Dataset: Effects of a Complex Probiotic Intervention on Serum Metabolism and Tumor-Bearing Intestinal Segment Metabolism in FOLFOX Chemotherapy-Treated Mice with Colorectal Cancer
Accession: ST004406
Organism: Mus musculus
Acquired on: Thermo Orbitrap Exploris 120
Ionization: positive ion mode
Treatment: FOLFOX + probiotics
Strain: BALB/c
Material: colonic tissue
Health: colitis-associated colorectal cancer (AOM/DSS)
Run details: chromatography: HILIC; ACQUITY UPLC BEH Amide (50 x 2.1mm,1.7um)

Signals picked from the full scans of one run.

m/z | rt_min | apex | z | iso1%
750.542 | 0.59 | 2.6e7 | 1 | 42
748.527 | 0.59 | 2.5e7 | 1 | 45
90.067 | 0.59 | 1.7e7 | - | -
752.557 | 0.59 | 1.3e7 | 1 | 40
90.179 | 0.59 | 9.3e6 | - | -
848.556 | 0.59 | 5.3e6 | 1 | 47
804.551 | 0.60 | 7.0e6 | 1 | 50
332.331 | 0.60 | 6.5e6 | 1 | 29
87.400 | 0.60 | 4.7e6 | - | -
797.586 | 0.60 | 4.7e6 | 1 | 48
782.568 | 0.61 | 3.0e8 | 1 | 48
724.527 | 0.61 | 2.3e7 | 1 | 46
742.574 | 0.61 | 1.5e7 | 1 | 43
770.604 | 0.61 | 1.4e7 | 1 | 46
86.953 | 0.61 | 1.4e7 | - | -
87.064 | 0.61 | 7.0e6 | - | -
84.510 | 0.61 | 6.0e6 | 1 | 8
820.524 | 0.61 | 4.0e6 | 1 | 53
786.598 | 0.62 | 1.8e8 | 1 | 46
784.582 | 0.62 | 1.8e8 | 1 | 43
744.589 | 0.62 | 2.2e7 | 1 | 45
304.299 | 0.62 | 2.0e7 | 1 | 22
780.551 | 0.62 | 1.0e7 | 1 | 51
87.400 | 0.62 | 7.5e6 | - | -
87.177 | 0.62 | 6.6e6 | - | -
84.621 | 0.62 | 4.3e6 | 1 | 12
746.605 | 0.63 | 2.4e7 | 1 | 47
774.598 | 0.64 | 3.8e6 | 1 | 47
798.538 | 0.66 | 3.7e6 | 1 | 41
758.568 | 0.67 | 3.2e8 | 1 | 47
760.582 | 0.67 | 2.8e8 | 1 | 43
756.553 | 0.67 | 1.8e7 | 1 | 48
84.286 | 0.67 | 1.5e7 | - | -
84.510 | 0.67 | 1.1e7 | - | -
768.552 | 0.67 | 9.0e6 | 1 | 49
84.397 | 0.67 | 7.3e6 | - | -
746.567 | 0.67 | 5.8e6 | 1 | 51
772.583 | 0.67 | 5.4e6 | - | -
84.621 | 0.67 | 5.4e6 | - | -
796.524 | 0.67 | 4.5e6 | 1 | 48
764.522 | 0.67 | 4.3e6 | - | -
766.535 | 0.67 | 3.7e6 | 1 | 40
732.553 | 0.68 | 5.2e7 | 1 | 45
718.574 | 0.68 | 5.5e6 | 1 | 46
740.521 | 0.68 | 4.1e6 | 1 | 57
372.243 | 0.69 | 2.0e7 | 1 | 25
744.552 | 0.69 | 7.2e6 | 1 | 51
742.536 | 0.69 | 3.9e6 | 1 | 53
81.619 | 0.70 | 3.5e6 | - | -
734.568 | 0.71 | 7.8e7 | 1 | 43
730.537 | 0.71 | 9.6e6 | 1 | 49
720.552 | 0.71 | 4.8e6 | 1 | 47
706.537 | 0.72 | 1.5e7 | 1 | 39
113.071 | 0.73 | 4.0e6 | 1 | 6
358.227 | 0.74 | 8.3e6 | 1 | 22
226.180 | 0.74 | 4.1e6 | 1 | 12
173.071 | 0.79 | 4.2e6 | - | -
111.055 | 0.80 | 1.0e7 | - | -
703.575 | 0.83 | 6.8e6 | 1 | 44
74.096 | 0.84 | 1.4e7 | - | -
230.248 | 0.89 | 2.4e7 | 1 | 15
154.097 | 0.90 | 3.8e6 | 1 | 9
318.300 | 0.91 | 6.2e7 | 1 | 20
353.232 | 0.91 | 3.4e7 | 1 | 21
218.113 | 0.91 | 1.0e7 | 1 | 8
485.287 | 0.92 | 6.9e6 | 1 | 25
200.103 | 0.92 | 5.7e6 | 1 | 10
201.087 | 0.92 | 3.9e6 | 1 | 8
467.277 | 0.92 | 3.8e6 | - | -
111.055 | 0.93 | 8.8e6 | - | -
74.096 | 0.94 | 1.3e7 | - | -
130.159 | 1.05 | 1.5e7 | 1 | 8
74.096 | 1.05 | 1.3e7 | - | -
111.055 | 1.05 | 7.9e6 | - | -
74.096 | 1.11 | 1.1e7 | - | -
713.066 | 1.12 | 1.9e7 | 1 | 8
711.069 | 1.12 | 1.7e7 | 1 | 8
717.060 | 1.12 | 8.8e6 | 1 | 6
709.072 | 1.12 | 8.4e6 | 1 | 7
102.128 | 1.13 | 4.4e6 | - | -
137.045 | 1.21 | 7.4e8 | 1 | 5
114.066 | 1.21 | 7.0e7 | 1 | 4
273.084 | 1.22 | 4.5e7 | 1 | 10
250.104 | 1.22 | 1.8e7 | 1 | 9
175.001 | 1.22 | 1.2e7 | 1 | 6
159.028 | 1.22 | 1.2e7 | 1 | 5
138.043 | 1.22 | 1.0e7 | 1 | 5
295.066 | 1.22 | 4.0e6 | 1 | 12
268.104 | 1.24 | 3.7e7 | 1 | 10
239.106 | 1.32 | 2.2e7 | 1 | 8
137.040 | 1.32 | 4.6e6 | - | -
182.103 | 1.33 | 1.3e7 | 1 | 8
74.096 | 1.34 | 1.4e7 | - | -
175.001 | 1.34 | 9.3e6 | - | -
279.170 | 1.34 | 3.7e6 | 1 | 15
652.337 | 1.36 | 5.3e6 | 1 | 35
533.325 | 1.38 | 1.3e7 | 1 | 30
760.584 | 1.38 | 1.2e7 | 1 | 44
758.569 | 1.39 | 1.0e7 | - | -
734.569 | 1.39 | 3.8e6 | 1 | 44
531.309 | 1.40 | 2.1e7 | 1 | 29
514.283 | 1.40 | 5.0e6 | 1 | 28
650.321 | 1.40 | 3.8e6 | 1 | 34
456.405 | 1.41 | 5.3e6 | 1 | 34
476.373 | 1.41 | 3.5e6 | 1 | 35
454.389 | 1.42 | 1.6e7 | 1 | 29
448.342 | 1.45 | 3.3e7 | 1 | 29
198.062 | 1.45 | 5.8e6 | 1 | 7
452.373 | 1.46 | 8.5e6 | 1 | 30
74.096 | 1.49 | 1.5e7 | - | -
450.359 | 1.49 | 3.8e6 | 1 | 31
428.373 | 1.50 | 9.3e7 | 1 | 29
166.072 | 1.50 | 1.2e7 | 1 | 7
426.357 | 1.51 | 6.9e7 | 1 | 27
245.186 | 1.53 | 5.7e6 | 1 | 13
533.325 | 1.54 | 7.0e6 | 1 | 29
414.358 | 1.54 | 5.4e6 | 1 | 29
424.342 | 1.55 | 2.5e7 | 1 | 29
102.128 | 1.57 | 8.4e6 | 1 | 7
336.101 | 1.57 | 5.1e6 | 1 | 17
400.341 | 1.59 | 1.6e8 | 1 | 25
74.096 | 1.59 | 1.6e7 | - | -
398.326 | 1.60 | 7.9e6 | 1 | 25
813.683 | 1.61 | 1.7e7 | 1 | 49
811.668 | 1.62 | 2.1e7 | 1 | 51
809.652 | 1.62 | 3.5e6 | 1 | 56
74.096 | 1.63 | 1.7e7 | 1 | 5
785.652 | 1.63 | 4.3e6 | 1 | 46
88.112 | 1.65 | 3.9e6 | - | -
783.637 | 1.65 | 3.7e6 | 1 | 51
372.310 | 1.66 | 2.5e7 | 1 | 23
78.175 | 1.66 | 9.0e6 | - | -
757.622 | 1.66 | 7.5e6 | 1 | 49
759.635 | 1.66 | 4.0e6 | 1 | 40
370.295 | 1.67 | 3.6e6 | 1 | 23
78.175 | 1.69 | 1.8e7 | - | -
731.605 | 1.70 | 4.8e7 | 1 | 44
729.590 | 1.70 | 3.5e7 | 1 | 43
725.556 | 1.72 | 2.0e7 | 1 | 39
741.530 | 1.72 | 1.5e7 | 1 | 42
717.590 | 1.72 | 7.1e6 | 1 | 47
703.573 | 1.73 | 6.6e8 | 1 | 43
701.559 | 1.73 | 6.9e7 | 1 | 43
78.175 | 1.73 | 3.0e7 | - | -
78.287 | 1.73 | 1.3e7 | - | -
184.073 | 1.73 | 3.6e6 | - | -
689.559 | 1.74 | 1.8e7 | 1 | 41
165.051 | 1.74 | 5.7e6 | - | -
508.376 | 1.74 | 4.0e6 | 1 | 25
155.174 | 1.75 | 1.4e7 | 1 | 5
146.117 | 1.75 | 9.8e6 | 1 | 7
279.079 | 1.76 | 7.0e7 | 1 | 14
506.360 | 1.76 | 1.9e7 | 1 | 30
675.543 | 1.76 | 7.8e6 | 1 | 44
344.279 | 1.76 | 4.7e6 | 1 | 22
148.075 | 1.76 | 3.6e6 | 1 | 11
544.339 | 1.77 | 5.1e7 | 1 | 31
102.128 | 1.77 | 7.2e6 | - | -
231.170 | 1.77 | 7.1e6 | 1 | 13
88.112 | 1.77 | 4.4e6 | 1 | 7
608.464 | 1.77 | 3.8e6 | 1 | 33
466.329 | 1.78 | 4.2e7 | 1 | 26
486.295 | 1.78 | 5.8e6 | 1 | 29
502.269 | 1.78 | 4.0e6 | 1 | 25
488.312 | 1.78 | 3.9e6 | 1 | 28
490.329 | 1.78 | 3.5e6 | 1 | 30
480.344 | 1.80 | 1.2e8 | 1 | 26
904.589 | 1.80 | 9.9e6 | 1 | 52
504.344 | 1.80 | 6.5e6 | 1 | 29
455.188 | 1.80 | 4.1e6 | 1 | 22
927.619 | 1.80 | 4.1e6 | 1 | 46
526.292 | 1.80 | 4.0e6 | 1 | 34
606.449 | 1.80 | 3.7e6 | 1 | 39
464.313 | 1.81 | 1.9e8 | 1 | 26
112.050 | 1.81 | 1.8e7 | 1 | 4
580.433 | 1.81 | 7.6e6 | 1 | 32
502.293 | 1.81 | 5.3e6 | 1 | 28
228.098 | 1.81 | 5.2e6 | 1 | 11
600.402 | 1.81 | 4.5e6 | 1 | 35
979.604 | 1.81 | 3.5e6 | 1 | 63
533.325 | 1.82 | 3.7e7 | 1 | 28
578.417 | 1.82 | 1.4e7 | 1 | 34
452.313 | 1.82 | 6.5e6 | 1 | 24
249.126 | 1.82 | 6.0e6 | 1 | 10
516.299 | 1.82 | 4.2e6 | 1 | 30
901.604 | 1.82 | 3.7e6 | 1 | 44
462.297 | 1.83 | 3.8e7 | 1 | 26
552.402 | 1.83 | 1.0e7 | 1 | 30
576.402 | 1.83 | 4.2e6 | 1 | 28
574.386 | 1.83 | 3.5e6 | 1 | 36
438.297 | 1.84 | 1.7e8 | 1 | 24
550.386 | 1.84 | 6.9e7 | 1 | 30
572.370 | 1.84 | 1.3e7 | 1 | 36
836.543 | 1.84 | 6.7e6 | 1 | 52
570.354 | 1.84 | 3.9e6 | 1 | 31
875.588 | 1.84 | 3.6e6 | - | -
538.386 | 1.85 | 1.1e7 | 1 | 32
568.339 | 1.85 | 1.1e7 | 1 | 34
812.543 | 1.85 | 1.0e7 | 1 | 49
719.569 | 1.85 | 9.6e6 | 1 | 41
460.280 | 1.85 | 6.2e6 | 1 | 29
961.661 | 1.85 | 5.4e6 | 1 | 58
476.254 | 1.85 | 4.5e6 | 1 | 24
548.371 | 1.86 | 4.3e7 | 1 | 31
536.371 | 1.86 | 9.5e6 | 1 | 33
631.122 | 1.86 | 9.0e6 | 1 | 30
721.584 | 1.86 | 7.4e6 | 1 | 40
790.557 | 1.86 | 3.5e6 | 1 | 54
524.369 | 1.87 | 1.1e9 | 1 | 29
546.354 | 1.87 | 3.2e7 | 1 | 33
1047.733 | 1.87 | 1.6e7 | 1 | 57
562.327 | 1.87 | 1.5e7 | 1 | 27
470.383 | 1.87 | 5.6e6 | 1 | 30
788.543 | 1.87 | 3.6e6 | 1 | 48
522.354 | 1.88 | 6.0e8 | 1 | 29
1045.718 | 1.88 | 1.8e7 | 1 | 52
1019.702 | 1.88 | 1.5e7 | 1 | 52
560.311 | 1.88 | 9.0e6 | 1 | 27
1043.702 | 1.88 | 7.5e6 | 1 | 55
1017.686 | 1.89 | 8.7e6 | 1 | 59
137.046 | 1.91 | 1.2e8 | 1 | 6
269.088 | 1.91 | 8.0e7 | 1 | 11
510.355 | 1.91 | 4.0e7 | 1 | 29
508.340 | 1.91 | 8.8e6 | 1 | 29
468.368 | 1.91 | 3.9e6 | 1 | 26
520.339 | 1.92 | 1.6e8 | 1 | 29
537.168 | 1.92 | 7.1e7 | 1 | 24
442.352 | 1.92 | 3.4e7 | 1 | 27
444.368 | 1.92 | 2.5e7 | 1 | 25
1015.671 | 1.92 | 4.4e6 | 1 | 60
496.338 | 1.93 | 1.9e9 | 1 | 27
518.321 | 1.93 | 3.3e7 | 1 | 23
991.671 | 1.93 | 3.3e7 | 1 | 51
534.295 | 1.93 | 2.5e7 | 1 | 30
750.404 | 1.93 | 1.6e7 | 1 | 36
510.390 | 1.93 | 1.5e7 | 1 | 27
977.655 | 1.93 | 1.4e7 | 1 | 50
748.389 | 1.93 | 1.0e7 | 1 | 38
975.640 | 1.93 | 9.4e6 | 1 | 54
504.306 | 1.93 | 4.1e6 | 1 | 30
508.375 | 1.94 | 1.7e8 | 1 | 28
482.324 | 1.94 | 1.5e8 | 1 | 25
480.308 | 1.94 | 1.1e8 | 1 | 24
494.324 | 1.94 | 7.8e7 | 1 | 26
440.337 | 1.94 | 1.7e7 | 1 | 27
961.622 | 1.94 | 5.3e6 | 1 | 44
963.638 | 1.94 | 4.2e6 | 1 | 40
275.142 | 1.95 | 4.2e6 | 1 | 15
559.151 | 1.95 | 3.9e6 | - | -
292.075 | 1.96 | 6.7e7 | 1 | 13
416.337 | 1.96 | 5.2e7 | 1 | 25
468.308 | 1.96 | 2.9e7 | 1 | 21
506.360 | 1.96 | 1.8e7 | 1 | 32
478.293 | 1.96 | 1.7e7 | 1 | 24
155.129 | 1.96 | 1.0e7 | - | -
74.096 | 1.96 | 9.9e6 | - | -
217.154 | 1.96 | 8.8e6 | 1 | 11
722.373 | 1.96 | 6.3e6 | 1 | 35
575.124 | 1.96 | 4.5e6 | 1 | 25
482.359 | 1.97 | 1.2e8 | 1 | 27
454.292 | 1.97 | 9.2e7 | 1 | 24
414.321 | 1.97 | 1.3e7 | 1 | 27
480.343 | 1.97 | 8.0e6 | 1 | 27
468.344 | 1.97 | 7.4e6 | 1 | 28
349.096 | 1.97 | 5.8e6 | 1 | 16
476.275 | 1.97 | 4.1e6 | 1 | 26
504.342 | 1.97 | 3.9e6 | 1 | 23
466.329 | 1.98 | 3.2e7 | 1 | 25
307.044 | 1.99 | 3.8e7 | 1 | 11
74.096 | 1.99 | 9.5e6 | 1 | 5
412.306 | 1.99 | 7.5e6 | 1 | 26
291.070 | 2.00 | 2.1e7 | - | -
440.313 | 2.00 | 1.7e7 | 1 | 23
386.290 | 2.02 | 1.3e7 | 1 | 23
111.055 | 2.02 | 7.6e6 | - | -
388.306 | 2.03 | 1.9e7 | 1 | 24
240.102 | 2.03 | 5.8e6 | 1 | 17
384.274 | 2.04 | 7.7e6 | 1 | 21
360.274 | 2.09 | 1.2e7 | 1 | 20
349.097 | 2.09 | 8.2e6 | 1 | 16
358.259 | 2.10 | 6.0e6 | 1 | 20
293.059 | 2.10 | 4.7e6 | 1 | 11
136.062 | 2.10 | 4.2e6 | - | -
127.098 | 2.13 | 3.7e6 | - | -
271.075 | 2.14 | 2.5e7 | 1 | 12
203.139 | 2.16 | 8.8e6 | 1 | 9
223.108 | 2.18 | 1.3e7 | 1 | 12
487.177 | 2.20 | 2.7e8 | 1 | 21
244.093 | 2.20 | 6.0e7 | 1 | 10
260.185 | 2.20 | 4.4e7 | 1 | 14
112.050 | 2.20 | 3.7e7 | 1 | 5
266.075 | 2.20 | 2.0e7 | 1 | 10
282.049 | 2.20 | 1.7e7 | 1 | 10
509.160 | 2.20 | 1.0e7 | 1 | 22
355.136 | 2.21 | 8.0e6 | 1 | 14
202.097 | 2.21 | 6.6e6 | 1 | 11
185.071 | 2.21 | 5.1e6 | 1 | 13
158.129 | 2.22 | 2.1e7 | 1 | 7
332.243 | 2.22 | 1.5e7 | 1 | 19
263.139 | 2.22 | 5.5e6 | 1 | 16
88.112 | 2.23 | 4.9e6 | 1 | 6
160.133 | 2.24 | 1.8e7 | 1 | 8
190.086 | 2.25 | 3.9e6 | - | -
207.113 | 2.25 | 3.6e6 | 1 | 13
136.062 | 2.26 | 6.6e6 | 1 | 5
102.091 | 2.26 | 4.1e6 | - | -
127.098 | 2.27 | 7.1e6 | - | -
130.097 | 2.30 | 9.9e6 | 1 | 6
258.108 | 2.30 | 3.7e6 | 1 | 12
160.075 | 2.31 | 3.5e7 | 1 | 10
177.102 | 2.31 | 9.1e6 | 1 | 11
244.080 | 2.31 | 6.9e6 | 1 | 9
104.107 | 2.32 | 1.2e7 | 1 | 5
246.169 | 2.34 | 5.7e8 | 1 | 13
127.098 | 2.35 | 1.0e7 | - | -
173.071 | 2.39 | 4.4e7 | 1 | 10
190.097 | 2.40 | 6.4e7 | 1 | 11
304.212 | 2.40 | 2.4e7 | 1 | 17
526.314 | 2.41 | 2.4e7 | 1 | 27
130.097 | 2.41 | 4.8e6 | 1 | 6
89.034 | 2.44 | 8.8e6 | 1 | 3
112.050 | 2.45 | 7.3e6 | - | -
302.196 | 2.46 | 1.2e7 | 1 | 15
203.139 | 2.46 | 5.8e6 | 1 | 9
244.154 | 2.46 | 3.7e6 | 1 | 15
166.086 | 2.47 | 3.0e8 | 1 | 10
120.081 | 2.47 | 3.8e7 | 1 | 8
127.098 | 2.49 | 5.8e7 | 1 | 6
322.055 | 2.49 | 3.4e7 | 1 | 10
284.099 | 2.49 | 3.2e7 | 1 | 11
152.057 | 2.49 | 2.6e7 | 1 | 6
306.081 | 2.49 | 2.2e7 | 1 | 10
99.092 | 2.49 | 6.3e6 | - | -
158.165 | 2.49 | 3.6e6 | - | -
132.102 | 2.50 | 2.6e8 | 1 | 11
135.121 | 2.50 | 3.1e7 | 1 | 12
485.268 | 2.50 | 5.2e6 | 1 | 27
89.115 | 2.51 | 1.0e7 | 1 | 5
189.123 | 2.51 | 8.3e6 | 1 | 8
175.119 | 2.51 | 6.9e6 | 1 | 5
219.134 | 2.51 | 3.6e6 | 1 | 11
294.145 | 2.51 | 3.6e6 | - | -
232.154 | 2.52 | 6.2e8 | 1 | 12
188.070 | 2.52 | 4.3e7 | 1 | 11
205.097 | 2.52 | 2.6e7 | 1 | 11
87.100 | 2.52 | 3.6e6 | - | -
242.100 | 2.53 | 6.2e6 | 1 | 11
209.092 | 2.53 | 5.4e6 | 1 | 13
220.118 | 2.54 | 5.5e7 | 1 | 10
244.177 | 2.55 | 2.5e7 | 1 | 10
176.139 | 2.55 | 7.8e6 | - | -
140.068 | 2.56 | 1.2e7 | 1 | 6
349.233 | 2.56 | 3.6e6 | - | -
235.165 | 2.57 | 1.3e8 | 1 | 11
257.147 | 2.57 | 3.3e7 | 1 | 10
119.089 | 2.57 | 3.2e7 | 1 | 6
127.143 | 2.57 | 1.2e7 | - | -
273.121 | 2.57 | 8.9e6 | 1 | 12
244.222 | 2.57 | 5.3e6 | 1 | 10
118.091 | 2.57 | 4.7e6 | - | -
118.080 | 2.57 | 4.1e6 | - | -
221.186 | 2.58 | 1.7e8 | 1 | 11
230.242 | 2.58 | 3.9e6 | 1 | 12
104.107 | 2.61 | 1.1e9 | 1 | 0
105.110 | 2.61 | 6.0e7 | 1 | 2
207.207 | 2.61 | 1.6e7 | 1 | 11
183.062 | 2.64 | 6.1e6 | 1 | 5
140.002 | 2.66 | 3.9e6 | - | -
276.181 | 2.70 | 9.2e6 | 1 | 14
133.032 | 2.71 | 9.5e6 | 1 | 6
239.103 | 2.71 | 7.3e6 | 1 | 12
72.081 | 2.71 | 4.2e6 | 1 | 6
150.058 | 2.72 | 9.8e7 | 1 | 6
130.097 | 2.72 | 1.1e7 | - | -
189.135 | 2.72 | 6.0e6 | 1 | 8
175.119 | 2.72 | 6.0e6 | 1 | 7
104.053 | 2.72 | 4.0e6 | 1 | 5
232.049 | 2.72 | 3.4e6 | 1 | 13
218.138 | 2.73 | 6.9e8 | 1 | 11
282.120 | 2.73 | 7.9e6 | 1 | 13
140.002 | 2.73 | 5.2e6 | - | -
104.107 | 2.75 | 1.6e8 | - | -
165.051 | 2.75 | 1.3e7 | - | -
181.028 | 2.75 | 5.6e6 | 1 | 7
173.071 | 2.75 | 3.4e6 | 1 | 13
162.076 | 2.77 | 1.2e7 | 1 | 6
145.133 | 2.77 | 9.0e6 | 1 | 7
215.139 | 2.77 | 6.3e6 | 1 | 10
139.050 | 2.77 | 5.1e6 | - | -
171.076 | 2.79 | 3.9e6 | 1 | 8
350.218 | 2.80 | 8.7e6 | 1 | 19
126.022 | 2.81 | 2.4e8 | 1 | 0
251.036 | 2.81 | 4.2e7 | 1 | 4
501.065 | 2.81 | 3.7e7 | 1 | 12
626.080 | 2.81 | 2.7e7 | 1 | 16
376.051 | 2.81 | 1.3e7 | 1 | 7
751.095 | 2.81 | 9.7e6 | 1 | 21
876.109 | 2.81 | 6.0e6 | 1 | 29
127.025 | 2.81 | 5.0e6 | - | -
518.092 | 2.81 | 4.6e6 | 1 | 14
